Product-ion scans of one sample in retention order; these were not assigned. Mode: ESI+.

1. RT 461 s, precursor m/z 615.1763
ms2 = {221.087: 4, 222.090: 7, 223.084: 4, 224.075: 2, 268.996: 3, 269.997: 3, 270.991: 3, 271.972: 2, 271.983: 3, 283.047: 6, 284.049: 4, 287.002: 2, 356.071: 3, 357.073: 8, 358.068: 27, 359.064: 12, 360.071: 11, 403.980: 5, 404.973: 3, 405.980: 3, 420.031: 4, 615.174: 100}

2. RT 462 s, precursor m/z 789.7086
ms2 = {125.000: 2, 184.074: 100, 185.077: 31, 186.078: 10, 627.602: 2, 731.570: 3, 771.658: 6, 787.133: 4}

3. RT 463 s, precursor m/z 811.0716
ms2 = {266.282: 2, 282.279: 2, 284.295: 4, 302.310: 2, 612.600: 3, 627.583: 3, 627.606: 1, 630.613: 72, 646.561: 1, 648.622: 100, 751.569: 8, 792.647: 5}

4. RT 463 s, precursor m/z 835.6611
ms2 = {630.609: 1, 652.592: 15, 776.586: 24, 835.658: 100}

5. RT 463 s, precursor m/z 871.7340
ms2 = {184.074: 17, 813.675: 100, 871.728: 11}

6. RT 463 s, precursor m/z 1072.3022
ms2 = {221.085: 6, 223.064: 5, 266.999: 6, 281.051: 19, 297.083: 7, 299.062: 6, 341.017: 19, 355.069: 55, 359.027: 5, 371.100: 64, 415.035: 6, 429.086: 49, 445.118: 56, 503.105: 30, 519.136: 13, 577.122: 10, 799.176: 4, 815.208: 4, 1021.229: 5, 1037.260: 51, 1068.846: 3, 1072.294: 100}

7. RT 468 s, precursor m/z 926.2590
ms2 = {223.066: 1, 225.056: 1, 267.000: 2, 281.053: 5, 297.078: 2, 341.016: 6, 355.069: 18, 359.021: 2, 371.101: 23, 372.102: 2, 373.097: 2, 429.089: 11, 445.115: 16, 446.325: 1, 503.114: 2, 507.353: 2, 519.138: 4, 808.668: 2, 816.644: 8, 867.664: 2, 891.233: 2, 926.256: 100}

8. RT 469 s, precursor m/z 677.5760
ms2 = {59.064: 94, 59.088: 7, 264.242: 14, 337.285: 12, 379.282: 40, 379.301: 19, 380.288: 100, 381.310: 13, 382.312: 13, 572.464: 47, 600.493: 16, 600.506: 56, 617.183: 11, 660.517: 22}

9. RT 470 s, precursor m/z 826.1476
ms2 = {184.072: 27, 264.269: 23, 616.599: 5, 628.601: 39, 646.609: 42, 664.614: 5, 684.579: 6, 776.578: 15, 807.663: 9, 808.662: 100, 812.630: 9, 813.660: 19, 813.689: 22, 814.680: 14, 814.730: 6, 815.696: 8, 816.628: 28, 816.662: 10, 816.682: 6, 816.714: 9, 817.648: 12, 826.144: 39}

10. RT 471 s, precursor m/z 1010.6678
ms2 = {184.073: 10, 815.692: 7, 816.668: 100, 1010.679: 30}

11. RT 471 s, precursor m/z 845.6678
ms2 = {184.073: 11, 185.077: 3, 186.079: 1, 264.266: 1, 282.278: 1, 618.606: 2, 629.607: 1, 630.603: 6, 646.610: 1, 647.613: 1, 648.623: 6, 659.585: 1, 660.594: 12, 660.642: 1, 666.642: 2, 787.623: 1, 787.660: 7, 809.654: 1, 810.667: 21, 815.704: 2, 828.674: 11, 845.661: 100}

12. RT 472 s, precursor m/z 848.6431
ms2 = {184.072: 17, 185.076: 2, 661.607: 1, 662.621: 2, 663.616: 11, 789.675: 8, 790.681: 100, 848.650: 92}

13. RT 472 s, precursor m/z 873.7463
ms2 = {184.073: 16, 688.626: 7, 815.693: 100, 873.745: 13}

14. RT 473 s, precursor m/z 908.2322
ms2 = {207.032: 1, 223.063: 4, 225.042: 1, 266.998: 4, 281.050: 11, 285.008: 1, 297.082: 5, 299.061: 4, 341.016: 13, 355.069: 40, 359.026: 3, 371.100: 46, 373.078: 1, 415.035: 2, 429.087: 23, 445.118: 33, 447.097: 1, 503.105: 5, 519.135: 7, 521.116: 2, 905.318: 1, 908.232: 100}

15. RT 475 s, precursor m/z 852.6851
ms2 = {184.070: 2, 247.248: 2, 262.250: 2, 264.267: 7, 290.283: 2, 301.069: 3, 357.066: 2, 431.069: 2, 654.578: 2, 654.613: 32, 656.624: 2, 656.648: 2, 672.621: 37, 690.618: 3, 690.654: 3, 766.670: 3, 778.606: 5, 831.989: 2, 834.673: 100, 834.735: 5, 837.670: 4, 852.679: 67}

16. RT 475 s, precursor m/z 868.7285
ms2 = {59.064: 13, 184.073: 37, 264.267: 12, 612.601: 13, 630.613: 45, 648.622: 7, 792.663: 100, 810.674: 24, 865.930: 3}

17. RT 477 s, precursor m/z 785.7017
ms2 = {252.270: 1, 264.268: 17, 265.271: 11, 282.278: 2, 283.282: 1, 575.589: 2, 586.583: 3, 587.590: 13, 589.605: 2, 604.598: 8, 605.601: 43, 623.612: 7, 766.651: 2, 767.652: 100}

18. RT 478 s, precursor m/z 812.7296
ms2 = {264.268: 11, 265.271: 11, 266.274: 3, 282.277: 1, 283.281: 1, 602.609: 1, 612.604: 2, 613.605: 4, 614.610: 11, 616.625: 2, 630.610: 5, 631.617: 11, 632.620: 33, 649.627: 2, 650.631: 5, 792.662: 1, 793.666: 3, 794.670: 100}

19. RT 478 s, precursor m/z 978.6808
ms2 = {116.969: 1, 195.035: 29, 252.265: 1, 264.265: 3, 264.286: 1, 355.066: 1, 586.585: 3, 604.597: 15, 622.603: 3, 766.647: 38, 784.603: 1, 784.625: 1, 784.661: 17, 784.708: 1, 858.615: 1, 918.643: 1, 920.696: 7, 943.736: 1, 978.684: 100}

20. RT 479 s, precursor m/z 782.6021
ms2 = {184.079: 1, 294.319: 2, 307.292: 1, 317.274: 1, 363.286: 1, 388.258: 1, 390.056: 2, 390.275: 2, 391.318: 33, 391.363: 1, 392.290: 13, 393.337: 1, 395.345: 2, 420.315: 3, 514.332: 3, 602.582: 2, 622.613: 1, 641.573: 11, 723.489: 1, 764.581: 2, 782.596: 100}

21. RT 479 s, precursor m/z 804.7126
ms2 = {59.064: 2, 125.001: 2, 184.073: 39, 185.074: 6, 186.078: 4, 195.036: 4, 357.357: 3, 605.590: 3, 606.606: 5, 622.613: 14, 623.610: 22, 624.614: 59, 640.620: 13, 641.623: 34, 642.623: 100, 661.593: 2, 661.616: 8, 746.608: 3, 769.659: 3, 786.665: 3, 787.654: 2, 802.073: 4}

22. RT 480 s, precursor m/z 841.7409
ms2 = {184.073: 100, 264.267: 6, 265.271: 4, 631.618: 4, 642.616: 3, 643.615: 25, 660.626: 3, 661.626: 27, 679.635: 3, 823.676: 84}

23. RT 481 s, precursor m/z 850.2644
ms2 = {267.002: 5, 281.052: 4, 341.020: 11, 355.071: 22, 356.064: 5, 357.067: 8, 371.096: 24, 372.096: 7, 373.101: 6, 429.086: 7, 430.090: 4, 431.074: 6, 445.111: 5, 445.126: 6, 446.119: 4, 447.122: 5, 519.137: 7, 666.617: 7, 709.594: 5, 790.615: 6, 815.206: 9, 850.258: 100}

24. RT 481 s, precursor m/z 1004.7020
ms2 = {116.969: 2, 195.037: 25, 217.014: 1, 262.249: 1, 264.267: 3, 393.227: 1, 612.606: 3, 630.611: 17, 648.607: 1, 648.634: 2, 792.664: 36, 792.721: 2, 810.676: 18, 969.712: 1, 987.719: 2, 987.770: 2, 1001.496: 2, 1004.701: 100}

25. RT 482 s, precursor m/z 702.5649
ms2 = {223.068: 8, 266.997: 6, 279.276: 3, 281.048: 6, 297.083: 4, 313.276: 4, 339.288: 11, 341.015: 8, 355.070: 21, 359.027: 3, 364.265: 4, 371.105: 17, 405.293: 19, 407.312: 23, 415.032: 4, 419.247: 10, 429.084: 14, 445.129: 10, 474.404: 5, 597.479: 29, 685.527: 12, 702.557: 100}

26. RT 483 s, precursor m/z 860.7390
ms2 = {184.073: 3, 185.078: 1, 661.596: 1, 661.615: 1, 675.622: 100, 802.666: 18, 825.681: 1}

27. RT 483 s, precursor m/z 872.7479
ms2 = {59.063: 2, 184.073: 1, 608.375: 1, 616.587: 1, 634.603: 2, 651.637: 1, 652.641: 2, 675.647: 3, 687.620: 100, 692.654: 1, 693.651: 5, 796.664: 5, 814.687: 2, 855.709: 5}

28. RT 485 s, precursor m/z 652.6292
ms2 = {81.070: 2, 95.086: 1, 121.102: 2, 123.118: 2, 237.222: 4, 239.234: 3, 263.237: 8, 264.268: 3, 265.255: 2, 353.268: 16, 355.283: 56, 379.281: 83, 381.297: 100, 407.315: 20, 409.329: 3, 519.434: 2, 547.469: 65, 575.502: 44, 616.620: 2, 617.495: 2, 634.626: 21, 635.517: 7}

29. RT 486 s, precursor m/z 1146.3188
ms2 = {221.084: 6, 223.063: 4, 266.998: 5, 281.051: 16, 297.082: 6, 299.061: 5, 341.017: 15, 355.069: 42, 359.028: 5, 371.100: 47, 415.035: 5, 429.086: 44, 445.118: 46, 503.105: 27, 519.136: 14, 577.123: 7, 651.141: 5, 889.226: 4, 1095.249: 7, 1111.280: 55, 1142.626: 5, 1146.315: 100}

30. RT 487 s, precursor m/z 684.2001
ms2 = {73.049: 3, 147.065: 5, 149.044: 3, 207.031: 8, 221.084: 20, 225.042: 5, 266.998: 8, 281.050: 13, 285.009: 2, 295.101: 6, 299.060: 3, 324.985: 4, 341.016: 51, 355.069: 46, 359.027: 13, 400.983: 10, 415.034: 3, 429.086: 85, 445.116: 3, 475.000: 4, 489.051: 5, 684.196: 100}

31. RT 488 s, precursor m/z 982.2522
ms2 = {223.063: 2, 225.043: 1, 266.997: 2, 268.978: 1, 281.049: 4, 285.010: 1, 297.082: 2, 299.063: 2, 341.016: 5, 355.068: 19, 359.031: 1, 371.100: 24, 415.039: 1, 429.085: 12, 445.120: 15, 503.108: 2, 519.137: 3, 521.121: 1, 689.645: 3, 982.248: 100}

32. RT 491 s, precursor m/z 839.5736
ms2 = {184.073: 2, 195.037: 4, 654.612: 7, 655.618: 22, 656.619: 45, 658.645: 2, 659.651: 3, 677.666: 5, 778.606: 4, 779.606: 29, 780.610: 100, 837.648: 2, 837.681: 3, 839.564: 2}

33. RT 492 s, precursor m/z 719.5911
ms2 = {59.064: 19, 321.197: 1, 604.541: 10, 659.495: 6, 719.586: 100}

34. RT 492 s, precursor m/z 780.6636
ms2 = {164.008: 2, 250.250: 1, 252.268: 1, 264.267: 17, 282.278: 2, 335.326: 1, 339.280: 1, 354.373: 1, 441.224: 2, 600.598: 7, 600.637: 1, 602.611: 5, 603.539: 1, 617.596: 1, 618.612: 4, 639.569: 2, 737.531: 5, 737.561: 1, 745.639: 3, 763.627: 1, 778.169: 1, 780.661: 100}

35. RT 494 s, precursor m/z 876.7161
ms2 = {184.072: 11, 185.074: 1, 577.511: 2, 689.638: 6, 690.641: 14, 691.642: 67, 817.669: 1, 817.704: 1, 818.652: 100}

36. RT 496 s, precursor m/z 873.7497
ms2 = {184.073: 70, 185.076: 17, 186.077: 12, 688.629: 22, 815.691: 100, 838.699: 16, 856.712: 8}

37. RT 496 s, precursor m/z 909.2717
ms2 = {184.073: 16, 223.066: 12, 268.979: 8, 281.046: 11, 297.085: 15, 298.081: 9, 299.072: 5, 341.017: 15, 341.026: 22, 342.024: 16, 355.070: 100, 356.067: 44, 371.096: 94, 372.102: 66, 415.071: 8, 429.095: 36, 430.090: 56, 445.114: 60, 446.095: 7, 446.115: 70, 519.122: 7, 520.158: 7}

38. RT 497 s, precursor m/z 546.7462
ms2 = {113.150: 6, 161.094: 7, 252.264: 100, 261.143: 59, 275.160: 17, 276.171: 44, 276.187: 26, 473.390: 69, 529.451: 29, 529.467: 48}

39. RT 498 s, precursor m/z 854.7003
ms2 = {184.074: 5, 264.268: 7, 292.294: 2, 644.631: 4, 656.627: 26, 658.630: 2, 661.593: 2, 674.640: 32, 692.662: 4, 836.689: 100, 843.969: 1, 844.671: 19, 845.669: 6, 846.681: 6, 854.698: 55}

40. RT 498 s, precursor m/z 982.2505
ms2 = {207.033: 1, 223.063: 2, 266.999: 3, 281.051: 9, 285.008: 1, 297.082: 4, 299.061: 3, 341.017: 10, 355.069: 35, 359.026: 3, 371.101: 42, 373.080: 1, 415.034: 2, 429.087: 20, 445.119: 27, 503.106: 5, 519.135: 6, 521.113: 1, 593.155: 1, 595.134: 1, 979.109: 1, 982.250: 100}

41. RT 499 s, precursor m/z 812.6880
ms2 = {252.267: 2, 264.268: 25, 265.273: 2, 282.279: 3, 602.617: 2, 614.616: 14, 616.630: 2, 627.537: 2, 630.619: 1, 631.614: 3, 632.629: 59, 634.638: 2, 650.639: 25, 794.682: 100, 812.687: 95}

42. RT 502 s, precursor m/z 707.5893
ms2 = {59.064: 27, 184.077: 3, 339.287: 8, 407.310: 2, 407.342: 2, 409.332: 2, 411.329: 7, 601.494: 6, 630.526: 49, 630.554: 4, 707.581: 100}

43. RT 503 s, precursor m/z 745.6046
ms2 = {59.063: 10, 281.055: 2, 355.067: 7, 604.546: 3, 630.546: 7, 668.169: 5, 745.601: 100}

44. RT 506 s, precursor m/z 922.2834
ms2 = {184.073: 39, 185.073: 4, 281.047: 9, 341.022: 5, 355.070: 30, 355.104: 1, 371.103: 22, 429.086: 10, 445.101: 5, 445.125: 12, 519.130: 6, 922.286: 100}

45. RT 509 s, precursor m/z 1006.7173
ms2 = {195.036: 26, 264.270: 4, 535.311: 4, 614.613: 3, 632.615: 2, 632.637: 9, 638.410: 9, 650.643: 2, 652.425: 2, 794.681: 33, 812.694: 13, 831.573: 3, 843.588: 2, 865.690: 3, 902.648: 4, 902.674: 3, 920.669: 3, 948.695: 3, 948.728: 3, 948.754: 2, 989.780: 4, 1006.713: 100}

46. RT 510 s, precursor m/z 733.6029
ms2 = {59.063: 26, 184.079: 8, 280.260: 7, 339.273: 2, 733.612: 100}

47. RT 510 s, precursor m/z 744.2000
ms2 = {73.048: 1, 147.063: 1, 149.044: 2, 207.035: 1, 221.085: 2, 225.037: 1, 281.049: 13, 295.102: 1, 299.061: 3, 326.961: 3, 341.013: 7, 355.067: 4, 359.027: 3, 415.032: 7, 429.085: 10, 489.053: 1, 503.106: 10, 563.075: 1, 744.196: 100}

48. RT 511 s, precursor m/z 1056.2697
ms2 = {223.063: 1, 266.997: 1, 281.051: 3, 297.081: 1, 299.067: 1, 341.015: 4, 355.069: 14, 359.026: 1, 371.099: 18, 415.038: 1, 429.086: 8, 445.117: 12, 503.103: 2, 519.133: 2, 595.133: 1, 858.669: 1, 858.691: 1, 860.700: 1, 861.687: 2, 1056.267: 100}

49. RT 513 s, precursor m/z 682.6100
ms2 = {59.064: 12, 238.227: 3, 239.223: 4, 265.250: 4, 381.297: 15, 382.300: 40, 383.307: 44, 384.317: 21, 385.318: 15, 407.315: 12, 408.317: 31, 409.325: 46, 410.330: 34, 411.335: 31, 435.341: 4, 436.348: 6, 549.480: 11, 575.499: 12, 576.500: 32, 577.506: 100, 605.534: 10, 665.463: 5}

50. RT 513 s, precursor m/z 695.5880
ms2 = {59.063: 15, 311.316: 1, 579.530: 1, 580.532: 13, 677.662: 8, 678.505: 2, 695.585: 100}

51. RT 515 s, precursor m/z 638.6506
ms2 = {59.063: 33, 223.054: 4, 283.262: 17, 339.295: 29, 453.135: 10, 603.523: 22, 603.541: 12, 621.305: 81, 638.651: 100}

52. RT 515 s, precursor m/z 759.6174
ms2 = {147.066: 12, 149.045: 8, 207.031: 9, 221.084: 23, 222.084: 10, 281.050: 100, 282.051: 68, 299.060: 21, 300.062: 14, 326.965: 11, 327.965: 9, 341.016: 44, 342.017: 41, 355.067: 36, 356.068: 32, 359.030: 8, 415.035: 29, 416.035: 39, 429.086: 42, 430.085: 55, 503.103: 42, 504.105: 95}

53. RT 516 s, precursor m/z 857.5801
ms2 = {116.968: 5, 184.073: 3, 195.035: 100, 636.650: 2, 659.644: 5, 677.658: 12, 678.646: 2, 678.687: 2, 694.663: 2, 695.667: 15, 716.639: 3, 762.503: 1, 774.572: 1, 797.638: 5, 822.688: 2, 834.646: 1, 839.719: 10, 840.712: 2, 840.732: 1, 840.772: 1, 846.709: 3, 857.577: 54}

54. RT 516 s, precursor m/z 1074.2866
ms2 = {184.066: 2, 207.998: 2, 281.048: 4, 355.064: 10, 356.062: 3, 357.061: 2, 371.101: 14, 429.068: 2, 429.098: 7, 430.100: 2, 431.085: 2, 445.112: 4, 445.136: 3, 446.113: 5, 503.095: 3, 505.109: 3, 846.662: 2, 846.692: 7, 880.681: 3, 1014.681: 3, 1056.797: 3, 1074.295: 100}

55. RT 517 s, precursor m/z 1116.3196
ms2 = {223.059: 13, 266.997: 9, 281.049: 22, 341.012: 11, 355.071: 82, 371.102: 100, 415.025: 20, 415.039: 15, 429.087: 56, 429.107: 9, 431.078: 12, 445.114: 37, 489.047: 53, 503.104: 10, 563.063: 10, 579.100: 45, 653.123: 29, 727.143: 10, 921.745: 13, 922.690: 18, 1112.653: 15, 1116.311: 98}

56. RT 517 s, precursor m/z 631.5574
ms2 = {82.070: 2, 95.086: 2, 185.134: 3, 191.173: 3, 203.181: 9, 245.226: 4, 250.260: 4, 262.252: 46, 263.250: 9, 263.260: 26, 269.223: 6, 280.261: 2, 281.263: 5, 287.238: 15, 293.283: 4, 358.054: 2, 361.267: 5, 369.387: 2, 613.557: 8, 613.584: 3, 613.606: 11, 631.562: 100}

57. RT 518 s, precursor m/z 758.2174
ms2 = {147.066: 7, 149.045: 5, 207.032: 6, 221.084: 18, 225.042: 4, 266.998: 4, 281.050: 54, 295.102: 5, 299.061: 19, 326.964: 8, 341.017: 32, 355.069: 31, 359.026: 8, 369.121: 3, 400.983: 2, 415.035: 30, 429.086: 47, 475.001: 3, 503.104: 60, 741.188: 4, 755.784: 4, 758.214: 100}

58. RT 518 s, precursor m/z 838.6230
ms2 = {262.254: 2, 280.304: 1, 292.293: 8, 310.311: 1, 312.274: 1, 315.283: 1, 653.552: 5, 658.649: 19, 660.669: 2, 675.598: 1, 675.626: 7, 676.633: 3, 676.664: 6, 697.609: 12, 761.496: 2, 773.547: 2, 795.566: 3, 795.589: 6, 803.713: 1, 820.669: 2, 820.706: 2, 838.623: 100}

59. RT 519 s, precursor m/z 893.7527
ms2 = {124.999: 4, 184.073: 22, 504.346: 11, 506.347: 7, 522.336: 2, 590.455: 10, 591.450: 6, 608.451: 10, 608.480: 3, 687.615: 7, 689.631: 10, 708.603: 2, 710.646: 3, 828.655: 5, 834.585: 11, 835.603: 3, 872.703: 100, 872.756: 3, 873.730: 3, 876.717: 3, 892.187: 2, 893.752: 13}

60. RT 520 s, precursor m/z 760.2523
ms2 = {147.065: 12, 221.084: 26, 281.050: 95, 282.051: 43, 283.048: 56, 299.061: 23, 301.059: 13, 341.017: 38, 342.017: 22, 343.015: 37, 355.068: 32, 356.068: 18, 357.067: 30, 415.034: 26, 416.035: 18, 417.032: 37, 429.086: 39, 430.087: 26, 431.085: 60, 503.104: 38, 504.105: 37, 505.103: 100}

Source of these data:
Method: positive ion mode
Run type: pooled QC
Data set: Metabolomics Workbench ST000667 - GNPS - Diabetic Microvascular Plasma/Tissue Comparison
